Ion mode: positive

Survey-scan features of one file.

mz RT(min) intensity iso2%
578.565 15.16 7.8e1 -
566.557 15.16 7.2e1 -
408.365 15.16 6.8e1 -
632.621 15.16 5.1e1 -
313.910 15.16 4.7e1 -
114.018 15.16 3.9e1 -
500.420 15.16 3.4e1 -
368.305 15.16 3.0e1 -
142.992 15.17 7.1e1 -
576.552 15.17 6.1e1 -
618.599 15.17 5.3e1 -
286.909 15.17 5.2e1 -
686.534 15.17 4.4e1 -
448.384 15.17 4.1e1 -
447.371 15.17 3.4e1 -
539.531 15.17 3.4e1 -
354.297 15.17 3.3e1 -
270.281 15.17 3.0e1 -
590.557 15.18 6.3e1 -
659.519 15.18 6.1e1 -
616.484 15.18 5.7e1 -
241.889 15.18 4.3e1 -
529.434 15.19 8.2e1 -
512.410 15.19 7.2e1 -
453.784 15.19 5.6e1 -
514.440 15.19 4.3e1 -
533.363 15.19 3.7e1 -
662.656 15.19 3.3e1 -
504.458 15.20 7.4e1 -
716.552 15.20 5.6e1 -
453.788 15.20 5.3e1 -
245.882 15.20 5.3e1 -
510.403 15.20 4.4e1 -
409.357 15.20 4.1e1 -
442.444 15.20 4.0e1 -
499.411 15.20 3.6e1 -
583.482 15.20 3.4e1 -
185.991 15.20 3.1e1 -
475.409 15.20 5.9e1 -
516.457 15.20 5.7e1 -
462.399 15.20 5.4e1 -
411.357 15.20 4.3e1 -
174.962 15.20 3.9e1 -
497.497 15.20 3.9e1 -
223.989 15.21 1.1e2 -
478.438 15.21 8.3e1 -
495.464 15.21 6.9e1 -
571.483 15.21 6.5e1 -
422.371 15.21 6.2e1 -
502.430 15.21 6.0e1 -
634.624 15.21 5.3e1 -
648.628 15.21 5.2e1 -
149.955 15.21 5.0e1 -
617.470 15.21 2.9e1 -
115.967 15.22 8.2e1 -
530.468 15.22 7.8e1 -
535.499 15.22 6.2e1 -
552.549 15.22 6.2e1 -
256.913 15.22 4.3e1 -
638.653 15.22 3.4e1 -
244.887 15.22 2.9e1 -
485.395 15.23 6.3e1 -
615.500 15.23 6.2e1 -
537.513 15.23 5.9e1 -
487.378 15.23 5.5e1 -
554.562 15.23 5.3e1 -
624.639 15.23 4.5e1 -
491.436 15.23 4.5e1 -
313.906 15.23 4.4e1 -
437.376 15.23 3.6e1 -
619.594 15.23 3.2e1 -
366.323 15.24 7.5e1 -
436.382 15.24 4.6e1 -
463.399 15.24 4.5e1 -
555.448 15.24 4.2e1 -
517.457 15.24 3.8e1 -
676.682 15.24 3.3e1 -
747.579 15.24 3.2e1 -
526.435 15.25 1.1e2 -
476.420 15.25 5.6e1 -
565.547 15.25 4.9e1 -
451.397 15.25 4.7e1 -
419.342 15.25 4.7e1 -
156.993 15.25 4.6e1 -
616.583 15.25 4.3e1 -
621.620 15.25 3.1e1 -
424.368 15.25 7.9e1 -
141.961 15.25 7.7e1 -
481.450 15.25 5.7e1 -
579.550 15.25 5.6e1 -
453.410 15.25 5.3e1 -
540.552 15.25 5.0e1 -
488.413 15.25 4.8e1 -
421.357 15.25 4.2e1 -
174.967 15.25 3.9e1 -
149.029 15.25 3.9e1 -
381.212 15.25 3.0e1 -
351.269 15.25 2.9e1 -
112.519 15.26 1.1e2 -
492.454 15.26 1.0e2 -
702.541 15.26 8.3e1 -
716.564 15.26 6.2e1 -
470.471 15.26 6.0e1 -
526.533 15.26 5.4e1 -
634.639 15.26 5.0e1 -
660.641 15.26 3.7e1 -
534.500 15.27 1.1e2 -
547.506 15.27 5.1e1 -
517.449 15.27 5.1e1 -
616.472 15.27 4.9e1 -
646.622 15.27 4.8e1 -
477.420 15.27 4.6e1 -
282.225 15.27 4.4e1 -
313.905 15.27 4.3e1 -
426.401 15.27 3.9e1 -
402.293 15.27 3.0e1 -
556.453 15.28 8.6e1 -
110.019 15.28 7.5e1 -
145.958 15.28 6.9e1 -
571.469 15.28 6.9e1 -
537.526 15.28 4.4e1 -
113.966 15.28 4.2e1 -
644.500 15.28 3.5e1 -
322.294 15.28 2.9e1 -
466.424 15.29 1.0e2 -
452.414 15.29 9.0e1 -
533.485 15.29 7.5e1 -
521.494 15.29 7.0e1 -
523.495 15.29 6.8e1 -
101.509 15.29 6.3e1 -
383.217 15.29 5.7e1 -
436.389 15.29 5.4e1 -
469.458 15.29 5.0e1 -
411.364 15.29 4.4e1 -
623.636 15.29 3.2e1 -
111.327 15.29 3.0e1 -
167.989 15.29 2.9e1 -
424.374 15.30 7.1e1 -
498.503 15.30 6.5e1 -
516.447 15.30 5.4e1 -
101.011 15.30 5.4e1 -
146.983 15.30 5.3e1 -
585.502 15.30 5.0e1 -
111.280 15.30 4.4e1 -
407.338 15.30 3.6e1 -
183.965 15.30 3.1e1 -
540.449 15.31 6.9e1 -
396.341 15.31 6.8e1 -
545.487 15.31 5.7e1 -
456.456 15.31 5.2e1 -
494.811 15.31 4.7e1 -
357.264 15.31 4.4e1 -
461.374 15.31 3.8e1 -
644.613 15.31 3.6e1 -
587.537 15.31 3.2e1 -
185.993 15.31 2.8e1 -
495.468 15.31 7.1e1 -
608.613 15.31 6.6e1 -
383.223 15.31 5.1e1 -
790.589 15.31 5.0e1 -
379.312 15.31 4.9e1 -
459.349 15.31 4.7e1 -
662.654 15.31 4.6e1 -
500.419 15.31 3.9e1 -
433.348 15.31 3.9e1 -
617.594 15.31 3.4e1 -
474.400 15.31 3.4e1 -
834.609 15.31 3.0e1 -
428.416 15.31 2.9e1 -
113.017 15.32 1.1e2 -
100.013 15.32 8.6e1 -
552.546 15.32 8.0e1 -
620.615 15.32 6.6e1 -
464.421 15.32 6.2e1 -
505.450 15.32 6.1e1 -
554.565 15.32 6.0e1 -
582.585 15.32 5.8e1 -
380.331 15.32 5.4e1 -
648.642 15.32 5.3e1 -
515.428 15.32 5.0e1 -
616.576 15.32 4.9e1 -
716.548 15.32 4.8e1 -
442.444 15.32 4.5e1 -
669.301 15.32 3.3e1 -
747.561 15.32 2.9e1 -
481.456 15.33 5.5e1 -
672.529 15.33 5.0e1 -
450.408 15.33 5.0e1 -
541.455 15.33 4.3e1 -
455.354 15.33 3.1e1 -
627.561 15.33 2.8e1 -
445.326 15.34 7.5e1 -
497.470 15.34 6.9e1 -
580.583 15.34 6.5e1 -
579.572 15.34 4.9e1 -
425.371 15.34 4.5e1 -
513.425 15.34 4.4e1 -
448.374 15.34 4.3e1 -
660.651 15.34 3.9e1 -
488.426 15.34 3.2e1 -
273.167 15.34 3.0e1 -
562.530 15.35 9.0e1 -
438.388 15.35 8.9e1 -
507.470 15.35 7.4e1 -
632.603 15.35 6.2e1 -
437.375 15.35 5.9e1 -
612.542 15.35 5.5e1 -
468.449 15.36 9.8e1 -
284.913 15.36 9.4e1 -
542.450 15.36 9.2e1 -
371.104 15.36 8.9e1 -
141.961 15.36 8.0e1 -
470.468 15.36 7.4e1 -
527.441 15.36 7.2e1 -
599.514 15.36 5.1e1 -
596.617 15.36 4.7e1 -
241.888 15.36 4.4e1 -
568.192 15.36 4.1e1 -
619.598 15.36 4.0e1 -
291.255 15.36 3.6e1 -
100.961 15.36 3.2e1 -
138.983 15.36 3.1e1 -
715.584 15.36 3.0e1 -
529.430 15.36 8.4e1 -
540.447 15.36 8.1e1 -
622.630 15.36 6.6e1 -
479.431 15.36 6.6e1 -
456.449 15.36 5.5e1 -
487.379 15.36 5.1e1 -
644.625 15.36 4.6e1 -
663.468 15.36 3.9e1 -
654.594 15.36 3.8e1 -
628.526 15.37 8.9e1 -
489.390 15.37 6.7e1 -
490.437 15.37 5.6e1 -
579.557 15.37 5.0e1 -
477.410 15.37 4.8e1 -
573.520 15.37 4.3e1 -
660.508 15.37 4.2e1 -
553.556 15.37 4.0e1 -
554.180 15.37 3.8e1 -
661.521 15.37 3.3e1 -
748.571 15.37 3.1e1 -
518.470 15.38 9.8e1 -
396.337 15.38 8.3e1 -
505.445 15.38 6.2e1 -
593.278 15.38 5.8e1 -
165.992 15.38 5.5e1 -
672.544 15.38 5.4e1 -
436.374 15.38 5.2e1 -
149.950 15.38 4.2e1 -
313.909 15.38 3.8e1 -
581.583 15.38 3.5e1 -
486.396 15.38 3.4e1 -
564.548 15.39 1.1e2 -
504.451 15.39 8.3e1 -
558.497 15.39 7.3e1 -
494.819 15.39 6.2e1 -
591.558 15.39 5.2e1 -
357.264 15.39 4.8e1 -
593.589 15.39 4.8e1 -
474.390 15.39 4.5e1 -
427.395 15.39 3.5e1 -
678.263 15.39 3.4e1 -
117.962 15.39 3.3e1 -
538.531 15.40 9.7e1 -
584.487 15.40 9.4e1 -
594.585 15.40 8.2e1 -
396.342 15.40 7.2e1 -
540.552 15.40 6.1e1 -
561.524 15.40 5.7e1 -
636.642 15.40 5.5e1 -
411.358 15.40 5.3e1 -
541.445 15.40 4.8e1 -
407.334 15.40 3.8e1 -
338.343 15.40 3.5e1 -
542.579 15.40 3.0e1 -
586.492 15.41 9.7e1 -
401.290 15.41 7.4e1 -
493.452 15.41 6.4e1 -
650.647 15.41 5.8e1 -
503.435 15.41 5.2e1 -
703.551 15.41 5.0e1 -
716.558 15.41 4.6e1 -
664.674 15.41 3.9e1 -
322.298 15.41 3.0e1 -
699.605 15.41 2.8e1 -
578.562 15.42 9.7e1 -
574.533 15.42 8.4e1 -
523.503 15.42 8.0e1 -
509.487 15.42 7.4e1 -
618.597 15.42 7.1e1 -
544.484 15.42 6.7e1 -
588.555 15.42 6.7e1 -
545.478 15.42 5.6e1 -
453.415 15.42 5.4e1 -
624.643 15.42 5.3e1 -
440.359 15.42 1.2e2 -
401.285 15.42 7.5e1 -
634.627 15.42 7.3e1 -
582.595 15.42 5.5e1 -
282.279 15.42 4.3e1 -
485.492 15.42 4.1e1 -
499.504 15.42 3.4e1 -
377.321 15.42 3.3e1 -
445.332 15.43 8.2e1 -
561.510 15.43 6.3e1 -
516.457 15.43 6.3e1 -
511.503 15.43 6.2e1 -
462.405 15.43 5.6e1 -
585.491 15.43 5.4e1 -
429.315 15.43 5.0e1 -
517.453 15.43 4.7e1 -
513.518 15.43 4.6e1 -
747.582 15.43 4.3e1 -
426.387 15.43 3.9e1 -
489.349 15.43 3.6e1 -
643.487 15.43 3.1e1 -
158.963 15.43 3.0e1 -
519.470 15.44 7.2e1 -
746.570 15.44 7.0e1 -
495.471 15.44 6.6e1 -
408.365 15.44 6.1e1 -
491.439 15.44 5.9e1 -
589.545 15.44 5.2e1 -
760.569 15.44 3.8e1 -
156.994 15.44 3.2e1 -
172.988 15.44 3.1e1 -
702.549 15.45 7.4e1 -
554.460 15.45 6.6e1 -
559.497 15.45 5.8e1 -
476.420 15.45 5.7e1 -
450.397 15.45 5.2e1 -
494.808 15.45 5.2e1 -
461.383 15.45 4.8e1 -
555.461 15.45 4.5e1 -
603.567 15.45 3.6e1 -
368.308 15.45 3.4e1 -
744.582 15.45 3.2e1 -
195.125 15.45 3.0e1 -
625.649 15.45 2.9e1 -
564.553 15.46 1.0e2 -
284.909 15.46 9.3e1 -
467.426 15.46 7.5e1 -
505.453 15.46 7.3e1 -
453.786 15.46 6.0e1 -
488.420 15.46 5.2e1 -
419.336 15.46 4.4e1 -
394.341 15.46 4.4e1 -
243.887 15.47 1.1e2 -
466.427 15.47 1.1e2 -
452.405 15.47 1.1e2 -
598.528 15.47 8.0e1 -
366.318 15.47 7.8e1 -
477.418 15.47 5.9e1 -
499.400 15.47 5.9e1 -
447.364 15.47 5.6e1 -
449.380 15.47 5.2e1 -
409.359 15.47 4.2e1 -
158.969 15.47 3.8e1 -
644.492 15.47 3.8e1 -
672.635 15.47 3.6e1 -
185.990 15.47 3.5e1 -
486.499 15.47 3.4e1 -
541.548 15.47 3.4e1 -
291.248 15.47 3.1e1 -
614.490 15.47 1.2e2 -
480.447 15.47 1.1e2 -
523.500 15.47 1.0e2 -
544.487 15.47 8.8e1 -
422.368 15.47 8.6e1 -
423.357 15.47 7.4e1 -
525.517 15.47 7.3e1 -
563.541 15.47 7.0e1 -
610.619 15.47 6.6e1 -
616.466 15.47 6.4e1 -
463.398 15.47 5.5e1 -
469.455 15.47 4.6e1 -
703.562 15.47 4.3e1 -
448.389 15.47 4.2e1 -
553.434 15.47 3.3e1 -
313.906 15.47 3.3e1 -
188.979 15.47 2.9e1 -
564.541 15.48 1.1e2 -
556.456 15.48 9.5e1 -
578.568 15.48 9.3e1 -
549.512 15.48 8.7e1 -
504.456 15.48 7.4e1 -
554.571 15.48 6.6e1 -
453.404 15.48 6.1e1 -
623.621 15.48 5.8e1 -
394.349 15.48 5.3e1 -
457.349 15.48 5.2e1 -
286.906 15.48 4.6e1 -
397.345 15.48 4.1e1 -
535.496 15.49 8.4e1 -
607.590 15.49 5.1e1 -
453.791 15.49 4.7e1 -
351.266 15.49 4.5e1 -
619.444 15.49 3.8e1 -
